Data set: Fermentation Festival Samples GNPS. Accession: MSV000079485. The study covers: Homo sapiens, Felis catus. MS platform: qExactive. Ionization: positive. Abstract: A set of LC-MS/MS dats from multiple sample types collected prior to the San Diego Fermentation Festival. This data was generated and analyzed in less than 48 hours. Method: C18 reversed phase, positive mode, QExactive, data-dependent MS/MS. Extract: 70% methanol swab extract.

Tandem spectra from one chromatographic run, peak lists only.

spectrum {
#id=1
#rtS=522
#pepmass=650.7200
Peak m/z       rel. int. %
=============================
115.0755       2
254.2834       3
268.2988       7
282.3150       100
492.5502       12
496.5435       11
510.5610       3
520.5811       41
522.5966       12
538.5916       15
}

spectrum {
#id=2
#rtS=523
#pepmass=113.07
Peak m/z       rel. int. %
=============================
113.0604       19
113.0710       53
113.0836       14
113.0902       79
113.1074       100
}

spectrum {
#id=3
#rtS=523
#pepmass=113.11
Peak m/z       rel. int. %
=============================
113.0597       10
113.0712       60
113.0835       13
113.0903       82
113.1074       100
}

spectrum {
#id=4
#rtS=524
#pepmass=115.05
Peak m/z       rel. int. %
=============================
108.8601       6
115.0502       100
}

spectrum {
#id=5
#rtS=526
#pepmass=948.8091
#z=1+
Peak m/z       rel. int. %
=============================
197.0112       17
198.9909       7
213.0059       27
214.9857       28
229.0011       100
230.9802       3
232.9965       15
240.9832       16
247.0113       24
248.9903       3
254.9625       26
254.9993       19
256.9782       10
257.0155       2
258.9922       2
267.0889       17
268.9774       13
270.9943       9
272.9728       2
274.9882       6
281.1049       22
283.0836       15
297.0991       12
299.0788       7
325.0768       23
339.0913       11
341.1074       3
409.1701       4
435.2769       12
449.2906       7
451.2708       3
493.2632       7
495.2778       3
577.3550       9
601.4846       68
769.6724       66
}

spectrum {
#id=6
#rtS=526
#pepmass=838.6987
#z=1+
Peak m/z       rel. int. %
=============================
133.0858       3
255.2313       5
269.2462       12
283.2626       100
}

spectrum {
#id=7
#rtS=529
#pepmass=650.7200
Peak m/z       rel. int. %
=============================
254.2842       3
255.2313       11
256.2351       13
257.2373       5
268.2990       7
282.3149       100
454.4978       3
492.5495       10
496.5430       9
510.5590       3
520.5809       43
522.5980       12
538.5916       16
}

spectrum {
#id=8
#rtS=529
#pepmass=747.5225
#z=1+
Peak m/z       rel. int. %
=============================
150.8704       20
335.1796       22
495.2636       100
551.3223       29
604.9434       21
}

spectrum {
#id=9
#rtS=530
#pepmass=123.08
Peak m/z       rel. int. %
=============================
112.5367       2
119.9869       2
123.0793       100
}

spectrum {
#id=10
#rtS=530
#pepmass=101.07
Peak m/z       rel. int. %
=============================
101.0349       77
101.0608       22
101.0713       100
101.0792       15
101.1077       52
}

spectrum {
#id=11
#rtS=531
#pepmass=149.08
Peak m/z       rel. int. %
=============================
105.0338       72
107.0608       12
108.0558       11
108.0685       7
109.0637       2
111.0443       2
121.0286       20
121.1013       3
122.0713       54
131.0490       7
140.0819       15
149.0821       100
}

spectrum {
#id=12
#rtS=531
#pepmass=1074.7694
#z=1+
Peak m/z       rel. int. %
=============================
138.9483       1
205.2373       1
283.2627       24
284.2659       18
285.2706       5
306.9631       1
597.9391       1
645.7873       1
703.8968       1
1074.7697      100
}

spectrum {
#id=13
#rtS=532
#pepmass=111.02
Peak m/z       rel. int. %
=============================
110.0715       4
111.0442       1
111.0554       1
111.0677       2
111.0919       100
}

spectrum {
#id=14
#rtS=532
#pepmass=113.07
Peak m/z       rel. int. %
=============================
113.0600       9
113.0713       58
113.0904       80
113.1075       100
}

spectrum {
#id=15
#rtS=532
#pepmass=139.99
Peak m/z       rel. int. %
=============================
111.0918       4
116.9720       100
122.0713       62
123.0553       5
123.0918       19
139.9877       3
}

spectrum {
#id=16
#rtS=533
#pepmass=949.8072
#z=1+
Peak m/z       rel. int. %
=============================
197.0115       14
198.9910       12
213.0064       35
214.0069       6
214.9856       32
229.0011       100
229.0219       5
230.0021       35
230.9801       5
232.9963       14
240.9833       15
247.0111       20
254.9621       21
254.9975       21
255.9621       5
267.0899       21
268.9781       6
270.9939       5
281.1045       18
283.0845       13
297.1006       6
299.0789       10
325.0787       10
326.0782       12
339.0905       10
340.0937       4
410.1676       5
435.2746       5
447.3520       5
450.2904       5
494.2659       7
578.3544       5
601.4880       35
602.4882       60
769.6715       17
770.6750       83
}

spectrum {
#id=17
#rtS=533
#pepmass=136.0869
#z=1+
Peak m/z       rel. int. %
=============================
107.0608       2
109.0106       2
109.0763       26
119.0605       6
121.0644       1
136.0868       100
}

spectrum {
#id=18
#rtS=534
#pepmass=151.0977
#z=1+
Peak m/z       rel. int. %
=============================
107.0858       5
109.0646       2
109.0764       6
110.0715       43
111.0793       68
124.0870       13
133.1008       2
134.0713       13
151.0977       100
}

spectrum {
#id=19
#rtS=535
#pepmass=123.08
Peak m/z       rel. int. %
=============================
104.5970       4
123.0794       100
}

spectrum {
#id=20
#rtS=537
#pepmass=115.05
Peak m/z       rel. int. %
=============================
111.9107       7
115.0501       100
}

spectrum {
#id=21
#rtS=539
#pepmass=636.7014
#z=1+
Peak m/z       rel. int. %
=============================
226.2530       6
254.2835       33
258.2793       2
268.2993       15
282.3142       26
296.3302       6
310.3462       6
464.5183       20
466.5357       6
482.5288       100
492.5504       5
506.5663       12
510.5593       7
520.5817       11
538.5927       6
548.6115       5
}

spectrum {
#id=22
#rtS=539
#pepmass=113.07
Peak m/z       rel. int. %
=============================
113.0599       11
113.0713       68
113.0839       12
113.0905       88
113.1074       100
}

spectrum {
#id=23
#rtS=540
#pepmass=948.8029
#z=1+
Peak m/z       rel. int. %
=============================
197.0118       15
198.9909       8
213.0064       26
214.9855       33
229.0011       100
230.9804       8
232.9964       14
240.9828       15
247.0117       27
248.9905       4
254.9629       29
254.9977       17
256.9784       10
257.0140       3
267.0883       17
268.9780       10
270.9933       9
274.9899       7
281.1047       27
283.0848       11
297.0998       16
299.0794       8
325.0763       25
327.0912       3
339.0912       13
341.0729       3
409.1713       3
435.2775       14
449.2935       4
451.2728       8
493.2644       10
507.2710       2
577.3561       10
579.3735       4
601.4847       58
769.6720       75
}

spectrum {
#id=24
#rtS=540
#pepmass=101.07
Peak m/z       rel. int. %
=============================
101.0349       73
101.0713       100
101.0792       16
101.1077       40
}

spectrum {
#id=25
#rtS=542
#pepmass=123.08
Peak m/z       rel. int. %
=============================
122.0374       4
123.0674       14
123.0794       100
123.0917       60
123.1164       7
}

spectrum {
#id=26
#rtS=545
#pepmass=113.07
Peak m/z       rel. int. %
=============================
101.9963       3
108.9499       3
113.0712       100
}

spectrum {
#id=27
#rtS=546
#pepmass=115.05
Peak m/z       rel. int. %
=============================
115.0504       100
115.0755       11
115.0868       28
115.0950       78
115.1228       9
}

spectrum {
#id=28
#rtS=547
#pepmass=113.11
Peak m/z       rel. int. %
=============================
111.0912       3
113.1074       100
}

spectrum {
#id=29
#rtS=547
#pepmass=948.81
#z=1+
Peak m/z       rel. int. %
=============================
197.0118       16
198.9900       9
213.0058       21
214.9859       27
229.0011       100
230.9807       3
232.9958       13
240.9834       14
247.0109       20
248.9902       6
254.9622       22
254.9978       18
256.9782       7
267.0893       15
268.9777       14
270.9935       8
274.9894       6
281.1048       20
283.0840       13
297.1009       12
299.0786       10
325.0774       22
327.0928       3
339.0923       12
341.0686       3
341.1089       6
409.1713       4
435.2789       12
447.3469       6
449.2929       6
451.2713       3
493.2662       10
495.2798       3
577.3580       8
601.4844       65
769.6729       72
}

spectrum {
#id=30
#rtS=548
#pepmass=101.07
Peak m/z       rel. int. %
=============================
101.0349       64
101.0713       100
101.0792       13
101.1077       40
}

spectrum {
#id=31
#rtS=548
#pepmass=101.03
Peak m/z       rel. int. %
=============================
101.0349       64
101.0613       13
101.0714       100
101.0793       17
101.1077       41
}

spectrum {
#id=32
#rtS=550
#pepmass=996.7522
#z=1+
Peak m/z       rel. int. %
=============================
105.0735       14
133.1044       8
147.1202       49
197.0123       12
209.0482       43
213.0059       32
214.9859       32
229.0012       100
230.9822       8
240.9821       14
247.0110       24
254.9629       34
254.9992       24
256.9774       10
267.0894       33
268.9771       24
274.9882       8
281.1037       41
283.0847       30
283.2617       13
293.1421       46
297.1005       28
325.0764       53
327.0900       16
339.0549       8
339.0917       55
341.0692       8
341.1070       8
379.2512       22
409.1713       58
423.1833       8
425.2062       7
433.2976       74
547.4378       7
577.3607       8
601.4861       89
}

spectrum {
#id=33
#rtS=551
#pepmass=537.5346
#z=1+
Peak m/z       rel. int. %
=============================
281.2946       23
282.2786       100
299.3051       13
}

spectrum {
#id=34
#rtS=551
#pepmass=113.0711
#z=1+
Peak m/z       rel. int. %
=============================
113.0595       10
113.0713       64
113.0838       12
113.0904       69
113.1074       100
}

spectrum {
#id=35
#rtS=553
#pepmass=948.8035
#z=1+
Peak m/z       rel. int. %
=============================
197.0114       20
198.9907       6
210.9898       3
213.0062       30
214.9856       29
229.0012       100
230.9807       9
232.9958       9
240.9833       14
247.0115       22
248.9912       8
254.9620       26
254.9981       18
256.9785       10
257.0149       2
267.0889       14
268.9790       12
270.9931       7
274.9888       3
281.1044       19
283.0840       13
297.0993       12
299.0793       8
325.0769       23
327.0930       2
339.0937       11
341.0711       2
341.1091       3
409.1710       3
435.2772       10
449.2922       9
493.2633       9
495.2787       3
577.3581       8
601.4852       67
769.6735       68
}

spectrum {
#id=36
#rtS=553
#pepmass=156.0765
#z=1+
Peak m/z       rel. int. %
=============================
110.0715       100
114.0662       28
115.0508       3
139.0741       40
156.0795       16
}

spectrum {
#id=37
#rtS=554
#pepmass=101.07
Peak m/z       rel. int. %
=============================
101.0349       66
101.0713       100
101.0791       15
101.1076       39
}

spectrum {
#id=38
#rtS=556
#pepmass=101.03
Peak m/z       rel. int. %
=============================
101.0349       63
101.0713       100
101.0792       18
101.1077       36
}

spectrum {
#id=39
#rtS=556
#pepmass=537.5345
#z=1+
Peak m/z       rel. int. %
=============================
281.2946       23
282.2787       100
299.3051       13
}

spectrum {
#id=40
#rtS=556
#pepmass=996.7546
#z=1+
Peak m/z       rel. int. %
=============================
105.0732       7
133.1040       10
147.1198       45
197.0114       10
209.0466       48
213.0058       12
214.9855       29
229.0013       100
232.9960       17
240.9824       25
247.0109       20
254.9625       32
254.9987       32
267.0898       34
268.9778       25
270.9939       10
281.1039       37
283.0850       10
293.1411       39
297.1002       24
299.0794       9
325.0762       65
327.0933       12
339.0923       31
341.0713       20
341.1096       8
379.2505       25
409.1701       38
411.1877       8
423.1851       8
433.2961       78
435.2758       7
493.2624       11
547.4377       13
577.3594       10
601.4862       85
}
